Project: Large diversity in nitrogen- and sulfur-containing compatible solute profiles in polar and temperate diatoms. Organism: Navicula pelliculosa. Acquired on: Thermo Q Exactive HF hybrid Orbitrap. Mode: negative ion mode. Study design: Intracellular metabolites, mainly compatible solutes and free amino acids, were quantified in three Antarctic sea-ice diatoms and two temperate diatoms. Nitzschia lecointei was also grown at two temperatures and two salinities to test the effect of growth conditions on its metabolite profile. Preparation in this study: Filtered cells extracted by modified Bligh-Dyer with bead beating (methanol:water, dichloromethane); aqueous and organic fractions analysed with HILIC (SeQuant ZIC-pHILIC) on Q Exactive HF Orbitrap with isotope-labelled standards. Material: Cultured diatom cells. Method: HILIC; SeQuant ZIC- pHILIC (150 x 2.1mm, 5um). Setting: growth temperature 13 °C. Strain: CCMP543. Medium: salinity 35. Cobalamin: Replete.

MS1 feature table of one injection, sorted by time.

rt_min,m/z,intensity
12.57,339.904,1.2e5
12.58,261.073,5.1e5
12.58,503.162,1.8e5
12.58,72.992,9.8e4
12.58,222.915,8.5e4
12.60,130.040,6.3e5
12.60,157.051,5.8e5
12.60,171.067,5.6e5
12.60,144.056,2.7e5
12.60,177.078,2.2e5
12.60,116.024,1.5e5
12.60,210.078,1.4e5
12.60,190.073,1.3e5
12.60,160.051,1.2e5
12.63,246.930,1.8e5
12.63,123.901,1.4e5
12.63,107.037,1.1e5
12.65,141.001,1.6e5
12.66,132.983,3.5e5
12.66,60.978,2.4e5
12.68,180.957,3.1e5
12.68,60.973,1.9e5
12.68,114.935,1.6e5
12.68,188.954,1.1e5
12.69,61.017,4.2e5
12.69,213.074,2.3e5
12.69,61.005,2.0e5
12.69,117.018,1.3e5
12.71,227.432,2.1e5
12.71,339.904,9.7e4
12.74,61.017,2.8e5
12.74,156.942,2.1e5
12.77,101.060,9.4e4
12.79,150.066,6.9e5
12.79,68.013,6.9e5
12.79,105.045,6.8e5
12.79,118.040,6.6e5
12.79,82.040,6.5e5
12.79,121.051,5.6e5
12.79,133.051,5.5e5
12.79,130.040,5.5e5
12.79,123.055,5.5e5
12.79,81.045,5.5e5
12.79,159.067,5.0e5
12.79,110.035,4.3e5
12.79,175.062,4.2e5
12.79,147.067,4.1e5
12.79,162.066,4.1e5
12.79,65.997,3.8e5
12.79,86.024,3.8e5
12.79,95.024,3.5e5
12.79,149.046,3.5e5
12.79,189.078,3.1e5
12.79,121.040,3.1e5
12.79,138.066,3.0e5
12.79,137.035,2.9e5
12.79,108.019,2.7e5
12.79,74.024,2.7e5
12.79,125.035,2.7e5
12.79,60.979,2.7e5
12.79,114.019,2.6e5
12.79,173.083,2.6e5
12.79,111.019,2.5e5
12.79,161.046,2.5e5
12.79,97.040,2.0e5
12.79,108.056,1.7e5
12.79,134.071,1.5e5
12.79,139.050,1.5e5
12.79,113.035,1.2e5
12.79,88.003,1.1e5
12.80,140.965,3.0e5
12.82,214.080,2.6e5
12.82,339.905,1.1e5
12.82,222.915,1.0e5
12.84,75.993,1.8e5
12.85,60.869,5.9e5
12.85,61.115,5.9e5
12.88,61.010,1.7e5
12.88,157.012,1.2e5
12.90,188.954,1.1e5
12.91,61.016,5.7e5
12.91,61.027,2.8e5
12.91,102.055,1.4e5
12.93,259.023,5.9e5
12.93,135.944,2.1e5
12.94,171.991,3.2e5
12.94,76.990,2.3e5
12.94,114.935,1.7e5
12.99,65.997,3.0e5
12.99,237.125,1.2e5
13.01,143.107,1.5e5
13.01,565.048,9.7e4
13.02,241.012,6.2e5
13.02,226.054,3.1e5
13.02,61.998,1.9e5
13.02,87.044,1.2e5
13.02,89.013,1.1e5
13.04,92.024,5.7e5
13.04,82.040,4.6e5
13.04,201.078,1.8e5
13.04,184.062,1.0e5
13.07,115.075,1.5e5
13.09,61.004,2.8e5
13.09,60.978,2.3e5
13.09,115.039,1.1e5
13.12,110.035,4.0e5
13.12,95.024,3.8e5
13.12,66.009,3.5e5
13.12,124.051,3.1e5
13.12,302.147,2.8e5
13.12,125.035,2.1e5
13.12,99.019,2.0e5
13.12,134.071,1.8e5
13.13,194.905,3.0e5
13.13,176.932,1.8e5
13.13,123.901,1.1e5
13.15,98.955,7.0e5
13.15,163.062,6.5e5
13.15,171.067,6.5e5
13.15,122.035,6.5e5
13.15,157.051,6.3e5
13.15,159.067,6.0e5
13.15,186.078,5.6e5
13.15,175.062,5.3e5
13.15,123.055,5.0e5
13.15,107.024,4.7e5
13.15,90.009,4.7e5
13.15,150.066,4.6e5
13.15,147.067,4.0e5
13.15,93.008,3.8e5
13.15,162.067,3.8e5
13.15,160.051,3.6e5
13.15,177.078,3.3e5
13.15,172.062,3.3e5
13.15,133.040,2.9e5
13.15,97.040,2.8e5
13.15,202.073,2.8e5
13.15,111.055,2.8e5
13.15,198.078,2.7e5
13.15,149.046,2.7e5
13.15,173.083,2.7e5
13.15,108.019,2.6e5
13.15,187.062,2.6e5
13.15,173.046,2.2e5
13.15,116.024,2.2e5
13.15,185.083,2.0e5
13.15,96.056,2.0e5
13.15,108.056,1.8e5
13.15,203.093,1.7e5
13.15,161.083,1.6e5
13.15,146.035,1.6e5
13.15,228.089,1.5e5
13.15,101.060,1.1e5
13.18,149.008,3.1e5
13.18,273.157,1.6e5
13.19,61.115,4.0e5
13.19,191.019,2.4e5
13.19,323.145,1.3e5
13.21,72.008,1.4e5
13.22,399.131,4.3e5
13.24,60.974,1.6e5
13.25,60.957,3.5e5
13.25,214.081,3.0e5
13.27,497.099,2.8e5
13.27,138.970,2.7e5
13.27,88.003,9.5e4
13.27,176.916,9.4e4
13.28,60.974,2.1e5
13.32,61.004,3.1e5
13.32,101.023,1.5e5
13.35,61.017,6.7e5
13.35,60.869,5.6e5
13.35,61.115,5.5e5
13.35,61.998,1.9e5
13.35,238.879,1.5e5
13.35,142.972,1.2e5
13.36,61.005,2.2e5
13.36,434.814,2.1e5
13.36,137.035,1.6e5
13.36,172.062,1.3e5
13.36,91.021,1.3e5
13.39,61.017,4.8e5
13.41,336.859,1.5e5
13.44,136.051,4.1e5
13.44,196.885,2.7e5
13.45,60.947,4.1e5
13.45,339.904,1.5e5
13.47,254.894,4.4e5
13.50,213.073,3.4e5
13.50,61.036,3.2e5
13.52,227.429,5.0e5
13.52,232.874,3.6e5
13.53,96.908,6.0e5
13.55,412.832,3.5e5
13.56,81.952,6.3e5
13.56,227.432,5.5e5
13.56,198.919,5.3e5
13.56,198.927,4.3e5
13.58,100.959,6.5e5
13.58,178.912,4.1e5
